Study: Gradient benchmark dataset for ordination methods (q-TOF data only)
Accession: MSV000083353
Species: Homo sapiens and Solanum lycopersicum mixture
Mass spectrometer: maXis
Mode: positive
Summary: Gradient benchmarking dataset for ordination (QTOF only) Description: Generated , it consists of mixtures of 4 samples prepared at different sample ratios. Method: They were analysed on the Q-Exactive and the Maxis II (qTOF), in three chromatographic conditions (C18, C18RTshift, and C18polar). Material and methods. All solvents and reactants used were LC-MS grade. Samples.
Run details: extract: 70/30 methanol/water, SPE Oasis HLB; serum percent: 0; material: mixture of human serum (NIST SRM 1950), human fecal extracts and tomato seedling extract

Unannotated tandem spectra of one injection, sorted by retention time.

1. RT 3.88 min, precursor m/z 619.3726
558.0164   304
540.0060   1000
477.9893   308
475.9940   192
455.9879   174
415.9728   116
413.9766   132
393.9717   207
331.9541   102
327.1681   246
316.1710   171
315.1674   969
202.0836   662
148.0729   114

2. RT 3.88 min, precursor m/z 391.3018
355.2622   268
337.2518   177
327.2684   550
309.2589   294
215.1792   1000
213.1648   240
201.1643   313
199.1477   207
187.1479   157
161.1322   228
159.1169   173
147.1171   245
145.1008   177
133.0998   209

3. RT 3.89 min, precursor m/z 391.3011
355.2637   230
327.2675   507
309.2578   258
215.1791   1000
213.1641   207
201.1634   298
199.1474   217
187.1473   165
161.1312   245
159.1179   176
147.1162   276
145.1003   230
133.1001   182
107.0844   177

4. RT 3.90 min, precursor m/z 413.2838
339.2733   600
271.2266   596
255.2111   604
227.1784   774
215.1779   807
213.1735   559
211.1474   637
175.1042   755
161.1342   611
159.1192   648
155.0110   726
147.1113   737
119.0848   570
107.0846   1000

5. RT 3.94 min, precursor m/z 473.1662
407.3345   393
361.1377   669
219.1756   447
215.1434   413
205.1608   1000
201.1630   822
190.1708   537
189.1636   614
161.1302   503
149.0927   503
145.0970   508
135.1170   488
119.0844   567
105.0716   415

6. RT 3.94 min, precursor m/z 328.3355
243.0665   547
201.0566   193
188.1664   793
186.2214   560
185.0574   390
184.2107   200
175.0375   1000
170.1537   547
169.0775   197
163.0738   214
161.0594   235
131.0497   354
123.0445   549
119.0827   199

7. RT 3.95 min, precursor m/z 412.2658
410.3044   180
410.2647   94
396.3290   76
272.2383   130
271.2258   1000
253.1963   111
189.1268   99
168.1125   75
161.1277   94
155.0120   110
149.0915   102
119.0865   121
109.1026   75
105.0675   94

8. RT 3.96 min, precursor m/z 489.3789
407.3300   409
219.1745   395
207.1737   170
206.1629   180
205.1593   1000
203.1788   236
201.1637   681
191.1786   171
189.1627   576
187.1477   419
177.1649   236
175.1487   226
161.1322   194
121.0999   158

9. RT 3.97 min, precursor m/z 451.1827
419.1364   425
336.0814   365
334.0834   712
316.0675   224
290.0431   194
288.0418   1000
270.0297   366
260.0471   521
226.0867   184
208.0606   564
201.1630   187
187.1490   276
176.0347   244
86.0599   826

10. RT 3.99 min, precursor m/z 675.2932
661.2441   295
660.2443   584
659.2681   204
658.2707   406
657.2578   504
657.1910   160
646.2535   312
645.2438   689
644.2449   1000
643.2354   427
629.2775   108
616.2199   129
497.1983   154
413.2628   133

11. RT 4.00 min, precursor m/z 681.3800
679.3293   47
679.2618   55
678.2685   122
647.2507   55
564.2700   48
563.2597   88
379.1624   115
378.1537   1000
377.1464   175
303.2010   68
303.1744   46
244.0934   49
243.0896   217
180.1007   64

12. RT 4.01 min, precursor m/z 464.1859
386.1941   371
297.1621   322
296.1577   501
282.1387   455
271.1464   313
270.1412   1000
268.1260   303
258.1389   144
257.1310   224
255.1207   211
254.1108   238
201.0792   149
151.0770   255
144.0838   129
